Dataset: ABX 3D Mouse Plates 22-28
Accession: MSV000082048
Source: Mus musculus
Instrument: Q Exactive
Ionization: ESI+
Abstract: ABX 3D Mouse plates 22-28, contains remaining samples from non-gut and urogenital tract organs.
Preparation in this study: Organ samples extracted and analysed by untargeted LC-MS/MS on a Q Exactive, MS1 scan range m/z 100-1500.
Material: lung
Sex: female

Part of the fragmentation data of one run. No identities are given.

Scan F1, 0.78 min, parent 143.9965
large (10-100%) | 122.0190,120.0232,102.9700,84.9596
small (0-10%) | 116.9717,97.0075

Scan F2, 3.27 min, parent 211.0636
large (10-100%) | 211.0632,124.1554,115.9949,105.0378,84.9596,84.8737

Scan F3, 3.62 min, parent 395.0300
large (10-100%) | 385.0483,370.0244,367.0379,349.0293
small (0-10%) | 390.0541,368.0421,346.0176

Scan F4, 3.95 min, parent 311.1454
large (10-100%) | 311.1447,156.0764,156.0111
small (0-10%) | 254.3027,166.0251,108.0438,99.9503,90.0502,83.9265

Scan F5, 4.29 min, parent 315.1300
large (10-100%) | 297.1227,287.1387,269.1277,255.1121,240.0889,227.1176
small (0-10%) | 315.1317,311.1111,253.1318,228.1200,85.0285,80.9480,69.9742,68.8921,63.0858

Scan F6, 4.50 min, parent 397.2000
large (10-100%) | 397.1952,379.1862,361.1750,339.1951
small (0-10%) | 380.1906,110.9441,67.9211

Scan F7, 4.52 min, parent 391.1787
large (10-100%) | 373.1654,355.1605,327.3398,321.1706,308.6913,303.1628,265.1107,265.0749,262.8314,239.0601,204.0521,131.0846,129.0546

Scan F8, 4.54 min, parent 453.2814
large (10-100%) | 453.2813
small (0-10%) | 310.9999,162.1722,130.0900,79.0013,77.0843,76.0998,70.9270,54.9812

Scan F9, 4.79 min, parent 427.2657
large (10-100%) | 427.2652
small (0-10%) | 369.8440,142.9626,121.0484,94.0909,85.9442,73.0549

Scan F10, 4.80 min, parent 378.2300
large (10-100%) | 378.2322
small (0-10%) | 172.0918,171.9505,158.9185,80.9482,75.9547

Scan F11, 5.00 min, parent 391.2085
large (10-100%) | 391.2058
small (0-10%) | 353.7201,297.0041,217.7909,131.0878,66.9749,65.9783

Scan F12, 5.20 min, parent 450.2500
large (10-100%) | 450.2534
small (0-10%) | 392.2882,269.1012,239.0889,156.0525,139.0810,131.8458,80.9478,66.9400,61.0747

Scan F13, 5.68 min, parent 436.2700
large (10-100%) | 436.2738
small (0-10%) | 346.4148,341.2400,315.8982,312.9779

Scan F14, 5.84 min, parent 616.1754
large (10-100%) | 616.1759,557.1621,498.1494
small (0-10%) | 558.1726,472.2401,212.8754

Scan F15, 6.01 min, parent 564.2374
large (10-100%) | 503.1868,367.1944,228.9783,104.1069
small (0-10%) | 264.0577,228.8443,224.2441,210.9676,197.9825,178.1169,175.2108,172.9527,154.9414,96.0442

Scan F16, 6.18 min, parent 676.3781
large (10-100%) | 617.3086,493.3137,313.2722,184.0732,146.9818,86.0964
small (0-10%) | 297.2711,191.0996,181.0478,143.0989,123.1190,59.9613

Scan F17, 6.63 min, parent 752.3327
large (10-100%) | 616.3602,557.2814,433.2905,184.0730,146.9816,86.0964
small (0-10%) | 434.2928,125.0001,71.0493

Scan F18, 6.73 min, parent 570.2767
large (10-100%) | 483.2450,465.2341,234.9954,216.9849,124.9372
small (0-10%) | 570.2767,484.2512,466.2388,214.9888,184.0726,142.9480

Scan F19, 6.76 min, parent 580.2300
large (10-100%) | 283.9609,227.9353,184.0730,86.0963
small (0-10%) | 185.0765,124.9997

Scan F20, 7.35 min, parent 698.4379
large (10-100%) | 515.3697,184.0730,146.9817,86.0963
small (0-10%) | 124.9996

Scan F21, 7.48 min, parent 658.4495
large (10-100%) | 184.0729,146.9815,86.0962
small (0-10%) | 475.3760,295.1527,131.0857

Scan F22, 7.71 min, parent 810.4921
large (10-100%) | 184.0731,146.9815,86.0964
small (0-10%) | 775.9252,751.4323,627.4589,185.0765

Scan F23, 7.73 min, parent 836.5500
large (10-100%) | 184.0730,146.9819,86.0964
small (0-10%) | 653.4797,185.0762

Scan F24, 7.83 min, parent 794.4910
large (10-100%) | 611.4255,184.0728,146.9811,86.0965
small (0-10%) | 406.8721,314.3548,164.8236,95.0843,74.8728

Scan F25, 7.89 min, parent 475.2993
large (10-100%) | 419.2335,363.1717,307.1089,251.0464,57.0703
small (0-10%) | 364.1751,252.0505,134.9814

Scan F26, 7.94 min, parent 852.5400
large (10-100%) | 669.4719,184.0733,146.9814,86.0964
small (0-10%) | 752.0843,732.8261,718.6240,495.5422,369.7236,314.2887,130.8467

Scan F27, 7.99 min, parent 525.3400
large (10-100%) | 525.3393,341.3074,184.0724
small (0-10%) | 192.0996,104.0227,68.0649,66.9364

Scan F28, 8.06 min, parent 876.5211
large (10-100%) | 341.3055,184.0731,86.0963
small (0-10%) | 185.0769,155.0097,124.9999,95.0855,71.0857,57.0703

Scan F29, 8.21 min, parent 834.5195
large (10-100%) | 184.0731,146.9814,86.0964
small (0-10%) | 651.4617,185.0769

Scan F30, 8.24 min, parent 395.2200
large (10-100%) | 349.1886,331.1775,313.1674,189.0052,185.0104,177.0052,174.9895,173.0107,170.9949,167.0364,158.9953,145.0156,130.9999,116.9846,116.9716
small (0-10%) | 367.1978,350.1955,330.1792,313.1990,277.1385,257.2733,217.0362,209.0824,203.0208,199.0261,195.0664,191.0205,187.0256,181.0518,171.0309,157.0158,155.0361,153.0215,143.0001,123.0030

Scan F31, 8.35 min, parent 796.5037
large (10-100%) | 184.0731,146.9810,86.0962
small (0-10%) | 754.3741,655.8151,613.4286,362.3298,196.9532,137.1259,124.9995,111.0075,95.0853,91.0540,81.0699,71.0857

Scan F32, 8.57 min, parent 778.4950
large (10-100%) | 595.4315,185.0758,184.0733,146.9816,86.0961
small (0-10%) | 760.7637,554.2773,491.3189,459.8595,369.9789,279.1415,153.9135,71.0861

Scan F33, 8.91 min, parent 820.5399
large (10-100%) | 185.0767,184.0732,86.0964
small (0-10%) | 146.9814,60.0812

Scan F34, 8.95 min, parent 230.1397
large (10-100%) | 230.1413,148.0862
small (0-10%) | 189.1124,109.1014

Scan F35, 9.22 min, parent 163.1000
large (10-100%) | 163.0975,131.9741,113.9634,72.9373
small (0-10%) | 122.0709,105.0334,90.9474

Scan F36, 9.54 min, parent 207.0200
large (10-100%) | 184.0019,133.9743,115.9638
small (0-10%) | 165.9906,165.1137

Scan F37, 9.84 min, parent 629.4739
large (10-100%) | 629.4715,282.2790,265.2708,264.2680,262.2523
small (0-10%) | 527.3415,375.2289,372.9444,252.2674,247.0296,169.0426

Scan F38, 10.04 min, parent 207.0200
large (10-100%) | 184.0011,133.9745,115.9639
small (0-10%) | 165.9907,156.9901,116.9718

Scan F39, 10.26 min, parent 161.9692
large (10-100%) | 122.0836,105.0334,104.9544,85.0831

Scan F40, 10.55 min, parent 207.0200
large (10-100%) | 184.0014,133.9744,115.9639
small (0-10%) | 165.9906,165.1132
